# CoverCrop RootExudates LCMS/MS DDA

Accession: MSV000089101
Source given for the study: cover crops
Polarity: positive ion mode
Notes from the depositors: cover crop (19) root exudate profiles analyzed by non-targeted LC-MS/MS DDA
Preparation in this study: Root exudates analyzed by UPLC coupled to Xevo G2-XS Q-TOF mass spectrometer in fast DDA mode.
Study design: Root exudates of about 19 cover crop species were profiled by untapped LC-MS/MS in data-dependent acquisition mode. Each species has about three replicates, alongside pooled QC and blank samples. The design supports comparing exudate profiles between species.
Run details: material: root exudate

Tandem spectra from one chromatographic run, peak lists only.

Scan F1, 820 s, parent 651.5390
{"peaks": [[147.118,72],[161.135,72],[294.169,72],[312.337,72],[413.230,72],[474.998,84],[532.285,100],[573.506,84],[578.377,84],[609.013,88]]}

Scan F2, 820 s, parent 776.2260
{"peaks": [[147.065,6],[223.057,4],[223.068,9],[281.051,28],[283.055,4],[297.072,3],[341.019,9],[341.031,4],[342.018,8],[355.072,78],[355.094,4],[356.071,13],[371.104,100],[372.100,18],[415.043,3],[429.088,38],[430.094,6],[445.120,27],[445.138,10],[446.127,14],[447.140,3],[503.114,11]]}

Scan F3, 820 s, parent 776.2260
{"peaks": [[221.091,2],[223.063,13],[223.073,3],[281.052,39],[282.051,7],[297.078,7],[297.089,8],[298.087,3],[341.021,17],[355.070,74],[356.068,12],[371.102,100],[372.106,19],[415.042,7],[429.088,34],[430.080,6],[430.097,7],[431.084,2],[445.120,25],[446.125,11],[503.109,13],[504.112,4]]}

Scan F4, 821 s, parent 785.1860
{"peaks": [[145.093,4],[260.166,2],[337.316,2],[365.095,2],[705.522,2],[739.529,3],[751.641,2],[756.884,6],[785.194,100]]}

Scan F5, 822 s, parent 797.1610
{"peaks": [[141.160,4],[552.509,4],[578.439,6],[634.897,4],[642.600,4],[755.590,5],[761.561,5],[797.162,100]]}

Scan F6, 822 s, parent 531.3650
{"peaks": [[105.000,6],[279.268,5],[362.136,5],[418.258,5],[487.290,5],[531.372,100]]}

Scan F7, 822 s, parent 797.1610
{"peaks": [[90.094,5],[224.165,5],[273.951,4],[540.902,4],[571.240,4],[578.385,5],[604.837,10],[715.269,9],[769.501,7],[797.158,100]]}

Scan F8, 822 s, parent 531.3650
{"peaks": [[96.087,100],[101.071,41],[105.004,48],[331.177,59],[368.748,43],[376.669,50],[377.136,41],[418.264,41],[421.287,57],[515.238,55]]}

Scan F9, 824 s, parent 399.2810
{"peaks": [[107.083,25],[121.025,38],[127.075,17],[192.106,100],[214.055,19],[217.103,23],[237.103,17],[251.104,81],[270.251,47],[315.142,17],[317.206,22],[339.350,21],[370.121,29],[381.211,19]]}

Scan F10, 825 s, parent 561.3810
{"peaks": [[223.162,100],[279.093,55],[447.338,61],[459.367,85]]}

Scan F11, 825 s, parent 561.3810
{"peaks": [[113.062,100],[119.086,61],[195.117,70],[307.029,64],[323.923,64],[439.806,58],[526.281,70]]}

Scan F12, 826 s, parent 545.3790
{"peaks": [[128.138,55],[131.073,73],[222.138,55],[386.174,94],[391.320,61],[454.331,100],[504.932,55]]}

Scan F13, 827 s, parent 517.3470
{"peaks": [[116.135,100],[150.066,43],[285.134,43],[305.152,52],[355.093,43],[477.143,48]]}

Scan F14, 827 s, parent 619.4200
{"peaks": [[181.079,83],[285.300,83],[357.188,75],[557.534,83],[608.718,100]]}

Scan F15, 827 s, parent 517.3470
{"peaks": [[133.087,19],[275.173,26],[280.037,18],[291.185,22],[303.142,47],[317.200,19],[413.282,62],[456.951,39],[476.246,25],[476.261,100]]}

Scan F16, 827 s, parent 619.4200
{"peaks": [[138.133,11],[209.109,12],[318.193,24],[517.461,10],[619.423,100]]}

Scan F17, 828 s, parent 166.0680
{"peaks": [[77.035,6],[77.041,5],[79.055,6],[83.058,18],[84.044,10],[95.061,6],[111.095,5],[123.073,6],[124.087,100],[125.086,11],[140.053,7],[149.099,6]]}

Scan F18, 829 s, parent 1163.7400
{"peaks": [[290.147,75],[311.172,100],[870.874,96],[1120.094,92]]}

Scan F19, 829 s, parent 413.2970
{"peaks": [[151.036,35],[175.980,100],[209.106,37],[219.037,42],[238.007,49],[279.107,33],[305.838,35],[357.256,79],[373.172,35],[378.160,35],[397.140,49],[397.171,39]]}

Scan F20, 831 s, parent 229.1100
{"peaks": [[107.057,12],[148.088,100],[155.078,7],[172.094,14],[189.123,10],[194.098,6]]}

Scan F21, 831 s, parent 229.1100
{"peaks": [[68.052,15],[100.954,6],[131.078,5],[148.083,100],[148.101,25],[159.054,6],[172.090,15],[173.037,31],[183.096,6],[185.115,6],[189.123,9],[199.135,8]]}

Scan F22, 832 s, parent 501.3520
{"peaks": [[87.044,18],[135.081,18],[152.054,20],[167.050,25],[224.172,18],[277.171,27],[295.157,18],[295.173,100],[305.166,24],[344.132,18],[412.950,18],[473.292,20]]}

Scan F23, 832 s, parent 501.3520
{"peaks": [[134.078,28],[135.085,12],[136.120,10],[155.085,9],[167.057,10],[221.097,19],[295.175,96],[315.762,10],[392.893,10],[415.266,10],[491.699,13],[492.003,10],[492.546,9],[501.358,100]]}

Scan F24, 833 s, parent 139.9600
{"peaks": [[62.963,6],[80.971,11],[80.977,17],[82.058,5],[98.059,5],[98.981,11],[100.072,31],[100.079,100]]}

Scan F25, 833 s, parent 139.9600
{"peaks": [[62.962,7],[69.036,6],[70.068,10],[80.972,16],[80.979,12],[82.065,8],[98.984,12],[98.992,14],[99.071,5],[100.075,100]]}

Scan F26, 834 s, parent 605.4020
{"peaks": [[80.957,30],[125.134,27],[133.090,44],[195.117,14],[206.096,12],[214.178,15],[226.142,15],[293.215,17],[321.134,15],[562.431,15],[605.395,100]]}

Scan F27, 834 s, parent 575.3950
{"peaks": [[217.155,86],[343.152,100],[361.142,90],[404.225,100],[443.478,100],[492.959,95],[530.452,95]]}

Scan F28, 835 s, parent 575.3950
{"peaks": [[221.135,69],[283.169,85],[349.842,77],[493.938,81],[508.554,100],[558.489,85]]}

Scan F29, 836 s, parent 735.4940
{"peaks": [[198.121,6],[215.146,6],[223.175,7],[291.211,7],[291.302,6],[341.281,6],[447.299,6],[513.489,6],[514.400,6],[577.514,6],[689.481,7],[690.509,8],[694.976,12],[735.498,100]]}

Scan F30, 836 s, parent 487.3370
{"peaks": [[99.076,58],[149.016,58],[149.095,61],[319.139,71],[357.097,100],[429.287,64],[478.943,74]]}

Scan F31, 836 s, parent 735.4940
{"peaks": [[117.088,5],[317.212,6],[489.367,5],[563.353,6],[592.678,4],[636.350,4],[654.949,3],[676.521,6],[682.694,4],[689.496,10],[690.486,3],[707.381,4],[735.501,100]]}

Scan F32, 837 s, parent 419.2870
{"peaks": [[71.087,6],[83.048,5],[149.024,100],[150.032,13],[161.090,5],[211.131,6],[296.333,11],[376.260,8],[401.188,7]]}

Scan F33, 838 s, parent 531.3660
{"peaks": [[144.098,84],[158.099,100],[319.189,76],[336.208,72],[371.038,76],[429.200,80],[514.459,84]]}

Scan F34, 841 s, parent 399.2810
{"peaks": [[138.033,76],[192.097,43],[192.102,100],[193.102,43],[227.198,41],[293.137,33],[303.233,34],[311.285,34]]}

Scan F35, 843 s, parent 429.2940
{"peaks": [[106.072,13],[122.067,100],[239.190,14],[369.157,30],[371.159,18],[389.290,17],[421.239,13]]}

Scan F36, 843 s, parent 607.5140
{"peaks": [[95.089,16],[124.078,17],[283.168,19],[285.111,16],[310.320,58],[370.821,21],[436.242,14],[440.238,16],[453.913,23],[495.292,35],[524.345,26],[551.335,100],[562.287,17],[589.479,18]]}

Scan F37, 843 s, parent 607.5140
{"peaks": [[158.100,24],[283.180,19],[304.960,60],[313.992,34],[340.123,28],[457.456,20],[540.194,27],[540.254,19],[557.252,21],[590.495,25],[605.489,19],[607.507,100]]}

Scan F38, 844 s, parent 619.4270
{"peaks": [[59.055,8],[150.077,35],[168.089,10],[223.100,10],[402.324,23],[437.043,9],[439.947,11],[583.412,8],[593.830,11],[619.428,100]]}

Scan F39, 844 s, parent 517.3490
{"peaks": [[253.133,50],[295.182,45],[321.150,100],[344.261,43],[446.122,90],[476.380,43]]}

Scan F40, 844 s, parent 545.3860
{"peaks": [[173.082,54],[221.088,51],[291.126,65],[325.041,70],[379.241,59],[387.172,62],[427.216,54],[443.247,49],[444.353,59],[454.972,76],[517.308,100]]}

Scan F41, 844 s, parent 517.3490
{"peaks": [[281.054,100],[344.308,54],[441.828,54],[444.287,39],[474.321,41]]}

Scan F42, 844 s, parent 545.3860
{"peaks": [[89.063,70],[195.171,96],[279.088,67],[305.138,67],[385.191,100],[396.226,93],[435.219,70],[510.356,74]]}

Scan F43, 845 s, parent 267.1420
{"peaks": [[83.052,11],[98.987,100],[145.105,14],[175.142,3],[185.158,4],[195.124,3]]}

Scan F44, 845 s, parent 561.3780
{"peaks": [[256.126,100],[363.250,31],[394.296,36],[403.141,37],[487.266,27]]}

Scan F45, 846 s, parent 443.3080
{"peaks": [[91.056,53],[261.140,58],[279.102,61],[310.033,100],[343.232,53]]}

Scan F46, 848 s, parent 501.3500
{"peaks": [[91.056,16],[135.078,19],[277.163,43],[278.177,72],[295.163,50],[295.177,100],[433.293,20]]}

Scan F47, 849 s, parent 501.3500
{"peaks": [[135.080,20],[159.976,24],[175.107,46],[193.085,33],[268.101,21],[291.118,22],[295.166,100],[295.185,39],[315.078,25],[367.189,27],[419.952,23],[419.965,21],[443.341,19],[483.258,19]]}

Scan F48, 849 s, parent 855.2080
{"peaks": [[235.924,4],[433.091,3],[439.885,3],[450.118,5],[584.386,3],[597.349,3],[652.226,5],[810.591,3],[819.508,3],[855.209,100]]}

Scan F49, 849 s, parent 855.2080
{"peaks": [[117.096,1],[224.065,1],[282.061,1],[298.081,1],[299.078,1],[299.088,1],[327.960,1],[356.088,2],[373.096,1],[409.178,1],[434.077,2],[450.129,1],[477.175,1],[506.971,1],[516.916,1],[624.544,1],[632.294,1],[674.142,3],[688.772,1],[809.610,2],[828.645,1],[855.210,100]]}

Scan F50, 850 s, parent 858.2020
{"peaks": [[173.116,2],[224.063,2],[271.094,2],[313.066,2],[359.053,2],[373.058,2],[376.093,2],[441.307,1],[506.828,2],[510.118,1],[579.463,2],[641.426,1],[691.328,2],[732.196,2],[795.841,2],[858.207,100]]}

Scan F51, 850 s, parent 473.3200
{"peaks": [[89.065,66],[267.110,83],[325.270,100],[343.022,51],[362.194,71],[403.181,74],[465.310,51]]}

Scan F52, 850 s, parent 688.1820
{"peaks": [[121.101,12],[133.103,16],[223.085,23],[225.073,10],[225.083,14],[252.136,10],[260.073,12],[297.099,10],[298.096,11],[341.017,10],[343.005,17],[343.016,15],[357.066,19],[371.100,24],[429.085,10],[431.091,100],[432.084,48],[432.102,20],[433.084,34],[606.963,11],[643.564,10],[679.752,15]]}

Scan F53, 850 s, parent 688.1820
{"peaks": [[194.149,54],[221.086,55],[222.079,16],[272.128,16],[282.062,58],[283.050,16],[297.066,15],[342.020,37],[343.015,66],[343.030,16],[344.007,21],[345.021,16],[357.068,17],[358.071,16],[418.046,21],[431.088,40],[431.109,39],[433.070,17],[433.096,100],[434.083,16],[447.107,31],[660.390,21]]}

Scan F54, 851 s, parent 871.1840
{"peaks": [[166.127,6],[388.387,5],[510.321,9],[691.401,6],[735.488,8],[736.494,6],[812.057,9],[869.316,8],[871.180,100]]}

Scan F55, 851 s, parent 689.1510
{"peaks": [[133.088,3],[227.053,6],[283.054,4],[285.052,3],[343.012,5],[355.070,3],[359.070,3],[405.982,6],[430.111,3],[432.078,3],[433.089,7],[434.083,3],[435.102,4],[461.996,3],[482.441,3],[566.064,4],[610.582,3],[621.921,4],[639.326,5],[660.965,5],[661.462,4],[689.161,100]]}

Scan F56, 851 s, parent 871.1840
{"peaks": [[215.178,7],[454.351,11],[753.310,19],[790.943,29],[871.187,100]]}

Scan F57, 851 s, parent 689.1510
{"peaks": [[149.064,43],[191.171,41],[268.997,48],[281.055,65],[282.055,50],[283.044,39],[298.104,72],[321.245,43],[344.012,50],[344.029,46],[357.142,52],[358.054,43],[359.060,43],[361.070,39],[431.079,93],[432.104,41],[433.082,50],[433.096,39],[436.143,50],[585.179,80],[650.135,100],[662.444,63]]}

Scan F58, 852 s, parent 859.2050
{"peaks": [[132.967,1],[433.376,1],[441.293,1],[449.121,1],[598.637,1],[663.438,1],[689.506,5],[701.527,1],[842.949,1],[859.204,100]]}

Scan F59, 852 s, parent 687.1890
{"peaks": [[207.025,17],[221.086,37],[222.086,19],[223.085,19],[284.051,17],[297.107,29],[341.021,24],[342.021,27],[343.018,61],[344.016,53],[344.027,16],[355.073,21],[356.075,27],[357.069,60],[357.086,29],[358.068,19],[429.083,42],[430.092,61],[431.088,100],[432.078,39],[432.096,96],[433.084,33]]}

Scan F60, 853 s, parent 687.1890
{"peaks": [[133.088,12],[208.029,15],[209.031,17],[221.089,20],[223.089,21],[282.049,11],[342.021,63],[343.017,41],[344.009,11],[344.026,26],[355.073,14],[356.063,16],[357.073,63],[358.071,41],[404.007,12],[428.888,14],[429.091,42],[430.094,43],[431.087,88],[431.101,34],[432.089,100],[433.083,30]]}
